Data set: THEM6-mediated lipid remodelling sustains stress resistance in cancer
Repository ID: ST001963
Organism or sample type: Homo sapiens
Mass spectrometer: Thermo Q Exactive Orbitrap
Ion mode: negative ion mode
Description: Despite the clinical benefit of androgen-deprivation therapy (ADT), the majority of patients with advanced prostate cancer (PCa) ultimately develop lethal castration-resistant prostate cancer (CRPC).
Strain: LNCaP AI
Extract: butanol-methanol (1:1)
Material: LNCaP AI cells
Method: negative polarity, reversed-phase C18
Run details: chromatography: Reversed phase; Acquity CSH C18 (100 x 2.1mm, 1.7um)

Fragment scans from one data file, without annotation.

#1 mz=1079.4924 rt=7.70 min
142.0092 (Intensität 7)
241.0134 (Intensität 12)
253.0370 (Intensität 8)
257.1248 (Intensität 6)
281.2489 (Intensität 12)
358.7736 (Intensität 7)
410.3972 (Intensität 7)
586.4579 (Intensität 8)
640.0526 (Intensität 7)
670.2885 (Intensität 8)
861.5557 (Intensität 100)

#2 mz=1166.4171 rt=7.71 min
96.9696 (Intensität 15)
193.1401 (Intensität 10)
198.9178 (Intensität 43)
216.9286 (Intensität 55)
283.7551 (Intensität 10)
300.8650 (Intensität 100)
318.8770 (Intensität 95)
336.8876 (Intensität 60)
438.0279 (Intensität 11)
588.3952 (Intensität 13)
618.2118 (Intensität 16)

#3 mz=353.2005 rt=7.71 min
74.8969 (Intensität 5)
96.9597 (Intensität 5)
96.9694 (Intensität 8)
101.9871 (Intensität 4)
105.9950 (Intensität 4)
108.0638 (Intensität 5)
156.8668 (Intensität 5)
205.2420 (Intensität 6)
324.3633 (Intensität 6)
353.2012 (Intensität 100)

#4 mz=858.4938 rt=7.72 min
78.9586 (Intensität 26)
96.9600 (Intensität 3)
96.9697 (Intensität 4)
131.9336 (Intensität 3)
152.9960 (Intensität 48)
229.1447 (Intensität 3)
234.0254 (Intensität 3)
255.2333 (Intensität 100)
281.2485 (Intensität 39)
387.8549 (Intensität 4)
391.2249 (Intensität 48)
409.2366 (Intensität 18)
417.2409 (Intensität 7)
665.9553 (Intensität 4)
673.4827 (Intensität 64)
760.5186 (Intensität 29)

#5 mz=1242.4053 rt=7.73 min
96.9696 (Intensität 24)
176.9364 (Intensität 4)
198.9176 (Intensität 31)
216.9286 (Intensität 100)
296.8905 (Intensität 3)
314.9051 (Intensität 14)
663.3738 (Intensität 3)

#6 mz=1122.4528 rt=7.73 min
78.9587 (Intensität 36)
96.9453 (Intensität 4)
96.9697 (Intensität 100)
127.0008 (Intensität 4)
176.9363 (Intensität 33)
194.9462 (Intensität 51)
377.8204 (Intensität 4)
690.5568 (Intensität 5)
828.5158 (Intensität 35)
926.3805 (Intensität 6)

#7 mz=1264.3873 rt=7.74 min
96.9696 (Intensität 7)
129.0105 (Intensität 5)
143.8662 (Intensität 5)
198.9180 (Intensität 25)
216.9290 (Intensität 48)
300.8675 (Intensität 76)
318.8772 (Intensität 100)
336.8880 (Intensität 67)
365.0040 (Intensität 5)
371.9355 (Intensität 6)
695.6426 (Intensität 6)

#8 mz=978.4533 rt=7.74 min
96.9698 (Intensität 9)
152.9962 (Intensität 63)
211.7848 (Intensität 8)
255.2332 (Intensität 91)
268.0257 (Intensität 11)
281.2483 (Intensität 34)
283.2653 (Intensität 9)
391.2256 (Intensität 45)
417.2433 (Intensität 11)
500.8373 (Intensität 9)
673.4821 (Intensität 18)
760.5189 (Intensität 77)
782.4978 (Intensität 100)
963.7255 (Intensität 12)

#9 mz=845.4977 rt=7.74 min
96.9602 (Intensität 8)
152.9959 (Intensität 8)
171.0066 (Intensität 3)
255.2333 (Intensität 35)
281.2490 (Intensität 100)
282.2531 (Intensität 4)
747.5214 (Intensität 46)
748.5241 (Intensität 4)

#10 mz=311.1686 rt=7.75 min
79.9633 (Intensität 1)
145.9301 (Intensität 1)
183.0124 (Intensität 3)
311.1691 (Intensität 100)

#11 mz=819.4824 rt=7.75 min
112.9201 (Intensität 3)
138.8831 (Intensität 4)
152.9961 (Intensität 7)
158.8700 (Intensität 4)
161.9866 (Intensität 4)
227.2011 (Intensität 8)
245.1465 (Intensität 4)
255.2329 (Intensität 100)
260.7419 (Intensität 5)
286.2436 (Intensität 4)
330.7672 (Intensität 4)
721.5039 (Intensität 44)

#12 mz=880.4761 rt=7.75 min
72.8821 (Intensität 13)
78.9586 (Intensität 50)
89.9682 (Intensität 13)
91.0388 (Intensität 13)
122.8972 (Intensität 12)
152.9960 (Intensität 58)
226.1864 (Intensität 14)
255.2326 (Intensität 100)
281.2498 (Intensität 15)
283.2646 (Intensität 18)
391.2260 (Intensität 31)
599.7575 (Intensität 15)
673.4842 (Intensität 62)
674.4869 (Intensität 15)
782.5005 (Intensität 57)

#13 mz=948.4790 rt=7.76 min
78.9589 (Intensität 10)
79.9451 (Intensität 6)
96.9696 (Intensität 77)
165.9540 (Intensität 5)
189.0153 (Intensität 7)
198.9183 (Intensität 100)
216.9283 (Intensität 60)
237.9702 (Intensität 6)
663.2312 (Intensität 7)
759.7906 (Intensität 7)

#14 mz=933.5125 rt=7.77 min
66.0653 (Intensität 17)
66.9474 (Intensität 17)
91.0616 (Intensität 22)
132.8762 (Intensität 19)
241.0120 (Intensität 19)
247.0657 (Intensität 20)
253.2166 (Intensität 27)
300.0348 (Intensität 19)
466.4633 (Intensität 21)
540.3250 (Intensität 20)
654.6432 (Intensität 20)
835.5352 (Intensität 100)

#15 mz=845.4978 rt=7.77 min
78.9587 (Intensität 6)
96.9601 (Intensität 15)
98.9559 (Intensität 5)
115.9204 (Intensität 3)
152.9956 (Intensität 13)
255.2331 (Intensität 41)
256.2365 (Intensität 31)
257.2396 (Intensität 11)
281.2488 (Intensität 100)
282.2523 (Intensität 85)
283.2546 (Intensität 38)
747.5192 (Intensität 6)
748.5237 (Intensität 9)
749.5270 (Intensität 88)
750.5285 (Intensität 3)

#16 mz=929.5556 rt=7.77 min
78.9588 (Intensität 81)
84.8640 (Intensität 11)
96.9698 (Intensität 46)
146.1510 (Intensität 11)
152.9965 (Intensität 24)
171.0069 (Intensität 100)
248.9207 (Intensität 11)
249.1706 (Intensität 11)
253.1112 (Intensität 12)
281.2494 (Intensität 20)
283.2651 (Intensität 62)
355.7797 (Intensität 14)
701.5223 (Intensität 13)
929.5580 (Intensität 28)

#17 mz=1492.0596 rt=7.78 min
152.9974 (Intensität 26)
167.1620 (Intensität 24)
255.2316 (Intensität 46)
281.2493 (Intensität 55)
522.0507 (Intensität 28)
673.4813 (Intensität 100)
760.5164 (Intensität 58)
898.6955 (Intensität 28)
1063.1274 (Intensität 30)

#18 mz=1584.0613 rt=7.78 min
146.0320 (Intensität 6)
241.0124 (Intensität 13)
253.2173 (Intensität 14)
283.2644 (Intensität 20)
421.3007 (Intensität 13)
835.5365 (Intensität 100)
836.5427 (Intensität 94)
1167.6129 (Intensität 15)
1175.1412 (Intensität 15)

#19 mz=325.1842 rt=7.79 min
102.6714 (Intensität 1)
183.0121 (Intensität 2)
325.1845 (Intensität 100)

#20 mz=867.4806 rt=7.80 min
89.0659 (Intensität 4)
96.9699 (Intensität 4)
152.9958 (Intensität 7)
231.0524 (Intensität 4)
255.2328 (Intensität 41)
281.2489 (Intensität 100)
384.7346 (Intensität 4)
412.0597 (Intensität 4)
747.5211 (Intensität 43)

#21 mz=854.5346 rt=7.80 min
78.9588 (Intensität 35)
96.9696 (Intensität 100)

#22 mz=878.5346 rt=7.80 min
78.9588 (Intensität 32)
91.3238 (Intensität 5)
96.9697 (Intensität 100)

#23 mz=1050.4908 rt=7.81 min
78.9586 (Intensität 27)
96.9696 (Intensität 100)
176.9360 (Intensität 26)
194.9464 (Intensität 20)
854.5347 (Intensität 14)
973.9443 (Intensität 3)

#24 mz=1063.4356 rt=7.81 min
146.8902 (Intensität 7)
231.0331 (Intensität 9)
255.2337 (Intensität 17)
281.2486 (Intensität 84)
356.0944 (Intensität 8)
745.6302 (Intensität 8)
747.5194 (Intensität 100)
867.4778 (Intensität 60)
946.7190 (Intensität 9)

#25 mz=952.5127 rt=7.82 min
78.9588 (Intensität 25)
96.9696 (Intensität 100)
176.9359 (Intensität 16)
194.9469 (Intensität 14)

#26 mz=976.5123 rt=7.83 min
72.9696 (Intensität 5)
78.9587 (Intensität 29)
96.0971 (Intensität 4)
96.9697 (Intensität 100)
99.8589 (Intensität 5)
176.9362 (Intensität 9)
194.9456 (Intensität 7)
298.3554 (Intensität 4)
361.8347 (Intensität 5)
847.2184 (Intensität 5)
955.4599 (Intensität 5)

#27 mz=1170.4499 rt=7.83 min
93.0447 (Intensität 4)
96.9697 (Intensität 38)
135.0664 (Intensität 3)
176.9359 (Intensität 6)
198.9181 (Intensität 58)
216.9288 (Intensität 100)
226.0289 (Intensität 4)
312.9805 (Intensität 3)
314.9063 (Intensität 20)
435.4555 (Intensität 3)
459.2978 (Intensität 4)
460.7265 (Intensität 3)
776.3730 (Intensität 4)
939.4161 (Intensität 4)
948.8826 (Intensität 4)
1083.1364 (Intensität 3)
1159.5641 (Intensität 4)

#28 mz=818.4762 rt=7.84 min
63.9335 (Intensität 13)
118.1294 (Intensität 17)
181.8831 (Intensität 19)
257.2274 (Intensität 21)
301.2174 (Intensität 100)
311.8618 (Intensität 19)
381.2491 (Intensität 26)
537.2149 (Intensität 20)
537.3009 (Intensität 19)
651.3843 (Intensität 20)
720.4996 (Intensität 79)

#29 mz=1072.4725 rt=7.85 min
78.9588 (Intensität 19)
96.9696 (Intensität 51)
109.0173 (Intensität 3)
176.9357 (Intensität 5)
198.9181 (Intensität 65)
216.9285 (Intensität 100)
289.0999 (Intensität 3)
601.2239 (Intensität 3)
695.7140 (Intensität 3)
783.8792 (Intensität 3)

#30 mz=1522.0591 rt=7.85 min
111.4350 (Intensität 3)
122.5833 (Intensität 4)
152.9960 (Intensität 7)
254.5475 (Intensität 4)
255.2323 (Intensität 9)
281.2489 (Intensität 100)
343.6259 (Intensität 4)
747.5219 (Intensität 34)
773.5382 (Intensität 43)
1029.6962 (Intensität 5)

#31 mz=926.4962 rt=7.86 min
78.9587 (Intensität 23)
96.9696 (Intensität 100)
176.9362 (Intensität 20)
194.9469 (Intensität 10)

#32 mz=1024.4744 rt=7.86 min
78.9587 (Intensität 27)
96.9696 (Intensität 100)
176.9363 (Intensität 23)
194.9466 (Intensität 23)
828.5192 (Intensität 11)

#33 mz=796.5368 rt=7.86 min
78.9588 (Intensität 33)
96.9604 (Intensität 16)
96.9697 (Intensität 100)

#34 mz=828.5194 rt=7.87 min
78.9588 (Intensität 30)
96.9696 (Intensität 100)

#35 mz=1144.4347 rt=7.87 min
96.9697 (Intensität 34)
176.9357 (Intensität 5)
194.9484 (Intensität 4)
198.9183 (Intensität 48)
216.9285 (Intensität 100)
296.8968 (Intensität 4)
314.9048 (Intensität 14)
475.9638 (Intensität 3)
1098.6497 (Intensität 3)

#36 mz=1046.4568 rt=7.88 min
78.9587 (Intensität 26)
96.9697 (Intensität 54)
176.9361 (Intensität 6)
184.9675 (Intensität 4)
198.9182 (Intensität 68)
216.9288 (Intensität 100)
314.9044 (Intensität 6)
518.6597 (Intensität 3)

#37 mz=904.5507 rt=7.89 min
78.0551 (Intensität 5)
78.9587 (Intensität 22)
96.9697 (Intensität 100)
104.8745 (Intensität 5)
161.1243 (Intensität 5)
609.6326 (Intensität 6)

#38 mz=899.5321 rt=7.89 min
78.9586 (Intensität 30)
96.9696 (Intensität 100)
152.9961 (Intensität 4)
176.9357 (Intensität 14)
198.9784 (Intensität 3)
205.1010 (Intensität 3)
241.0145 (Intensität 10)
283.2660 (Intensität 5)
295.2634 (Intensität 17)
305.2484 (Intensität 23)
317.2486 (Intensität 6)
348.6902 (Intensität 4)
427.0474 (Intensität 3)
689.5643 (Intensität 12)
801.5472 (Intensität 14)
824.8300 (Intensität 4)

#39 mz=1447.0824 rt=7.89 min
255.2327 (Intensität 31)
281.2485 (Intensität 82)
302.3057 (Intensität 6)
371.7628 (Intensität 6)
515.4070 (Intensität 6)
747.5209 (Intensität 100)
803.1229 (Intensität 6)
1067.0430 (Intensität 7)
1091.4602 (Intensität 7)
1120.4569 (Intensität 7)
1151.1146 (Intensität 7)
1212.5731 (Intensität 7)
1375.3767 (Intensität 7)
1390.9523 (Intensität 6)
1409.8699 (Intensität 7)

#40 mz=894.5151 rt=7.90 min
72.9041 (Intensität 4)
78.9587 (Intensität 10)
88.9119 (Intensität 5)
96.9696 (Intensität 100)
176.9363 (Intensität 27)
194.9466 (Intensität 22)
538.8149 (Intensität 5)

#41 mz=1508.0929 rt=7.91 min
104.9396 (Intensität 7)
120.1716 (Intensität 6)
120.6044 (Intensität 7)
143.5961 (Intensität 8)
155.7232 (Intensität 9)
253.2171 (Intensität 100)
254.2211 (Intensität 18)
255.2329 (Intensität 43)
505.6696 (Intensität 9)
716.5240 (Intensität 55)
717.5269 (Intensität 31)
1177.8927 (Intensität 10)

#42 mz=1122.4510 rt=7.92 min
78.9585 (Intensität 29)
96.9696 (Intensität 100)
176.8233 (Intensität 5)
176.9361 (Intensität 27)
194.9464 (Intensität 45)
325.7222 (Intensität 4)
828.5162 (Intensität 28)
984.6079 (Intensität 5)

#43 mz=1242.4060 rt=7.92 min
96.9696 (Intensität 30)
159.9973 (Intensität 6)
198.9182 (Intensität 44)
216.9286 (Intensität 100)
314.9061 (Intensität 29)
325.9068 (Intensität 5)
443.1534 (Intensität 5)
484.5529 (Intensität 5)
1100.2545 (Intensität 6)
1147.0061 (Intensität 6)

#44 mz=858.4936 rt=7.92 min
78.9589 (Intensität 11)
88.0605 (Intensität 7)
152.9962 (Intensität 47)
253.2180 (Intensität 18)
283.2651 (Intensität 100)
300.1105 (Intensität 11)
375.8892 (Intensität 10)
419.2555 (Intensität 49)
437.2694 (Intensität 11)
495.5209 (Intensität 8)
581.2491 (Intensität 8)
673.4830 (Intensität 66)
760.5170 (Intensität 35)

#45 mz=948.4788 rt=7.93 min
78.9588 (Intensität 35)
96.9695 (Intensität 100)
198.9180 (Intensität 98)
216.9288 (Intensität 91)
838.1535 (Intensität 10)
872.5272 (Intensität 10)
915.1785 (Intensität 9)

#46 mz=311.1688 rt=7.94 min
79.8859 (Intensität 1)
132.9221 (Intensität 1)
169.9261 (Intensität 1)
183.0118 (Intensität 1)
202.8430 (Intensität 1)
311.1689 (Intensität 100)

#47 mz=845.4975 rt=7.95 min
96.9601 (Intensität 5)
112.9858 (Intensität 5)
152.9961 (Intensität 11)
241.0113 (Intensität 4)
253.2172 (Intensität 10)
255.2330 (Intensität 40)
281.2488 (Intensität 100)
305.2504 (Intensität 19)
377.2464 (Intensität 12)
483.2686 (Intensität 3)
747.5187 (Intensität 61)

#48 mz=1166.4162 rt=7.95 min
198.9181 (Intensität 23)
216.9283 (Intensität 27)
300.8671 (Intensität 90)
318.8766 (Intensität 100)
336.8872 (Intensität 31)
480.0992 (Intensität 18)

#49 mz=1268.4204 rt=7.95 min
96.9697 (Intensität 16)
198.9182 (Intensität 56)
216.9288 (Intensität 100)
314.9067 (Intensität 13)
510.5876 (Intensität 7)
606.6165 (Intensität 8)
661.8386 (Intensität 8)
672.9757 (Intensität 7)
752.1786 (Intensität 8)
1157.4917 (Intensität 9)

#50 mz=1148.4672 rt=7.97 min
96.9696 (Intensität 100)
176.9358 (Intensität 36)
194.9468 (Intensität 49)
205.1309 (Intensität 5)
241.1284 (Intensität 6)
854.5355 (Intensität 42)
1005.0151 (Intensität 7)

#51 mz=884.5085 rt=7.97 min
78.9587 (Intensität 13)
107.0817 (Intensität 14)
130.9875 (Intensität 13)
145.1735 (Intensität 13)
152.9960 (Intensität 100)
255.2331 (Intensität 21)
281.2488 (Intensität 55)
283.2648 (Intensität 63)
417.2383 (Intensität 17)
419.2557 (Intensität 19)
699.4997 (Intensität 67)
822.3491 (Intensität 17)

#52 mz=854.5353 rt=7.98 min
78.9588 (Intensität 27)
96.9696 (Intensität 100)

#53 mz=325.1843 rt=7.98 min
72.9944 (Intensität 1)
82.0154 (Intensität 1)
147.0452 (Intensität 1)
154.1132 (Intensität 1)
183.0123 (Intensität 1)
325.1847 (Intensität 100)

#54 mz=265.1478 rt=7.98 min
96.9601 (Intensität 30)
221.1196 (Intensität 1)
265.1479 (Intensität 100)

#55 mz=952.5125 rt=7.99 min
78.9587 (Intensität 28)
96.9696 (Intensität 100)
176.9362 (Intensität 19)
194.9467 (Intensität 12)
854.5364 (Intensität 3)

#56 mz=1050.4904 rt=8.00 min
78.9587 (Intensität 30)
96.9696 (Intensität 100)
176.9359 (Intensität 22)
194.9465 (Intensität 20)
854.5367 (Intensität 15)

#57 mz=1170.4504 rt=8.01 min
96.9696 (Intensität 32)
176.9357 (Intensität 3)
194.9471 (Intensität 5)
198.9180 (Intensität 51)
216.9287 (Intensität 100)
314.9052 (Intensität 16)

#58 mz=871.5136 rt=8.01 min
78.9588 (Intensität 4)
96.9601 (Intensität 9)
112.9855 (Intensität 5)
152.9961 (Intensität 10)
241.0121 (Intensität 11)
279.2341 (Intensität 5)
281.2489 (Intensität 100)
305.2485 (Intensität 28)
307.2643 (Intensität 17)
403.2613 (Intensität 12)
773.5360 (Intensität 50)

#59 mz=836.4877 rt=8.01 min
140.0117 (Intensität 6)
152.9961 (Intensität 8)
255.2330 (Intensität 42)
281.2492 (Intensität 3)
283.2630 (Intensität 12)
303.2330 (Intensität 100)
452.2768 (Intensität 10)
738.5110 (Intensität 29)

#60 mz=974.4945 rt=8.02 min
78.9588 (Intensität 40)
96.9699 (Intensität 69)
98.1341 (Intensität 6)
104.9368 (Intensität 6)
132.1168 (Intensität 7)
168.9884 (Intensität 7)
198.9183 (Intensität 100)
216.9285 (Intensität 65)
594.7554 (Intensität 9)
691.8346 (Intensität 9)
830.4844 (Intensität 10)
961.4329 (Intensität 9)
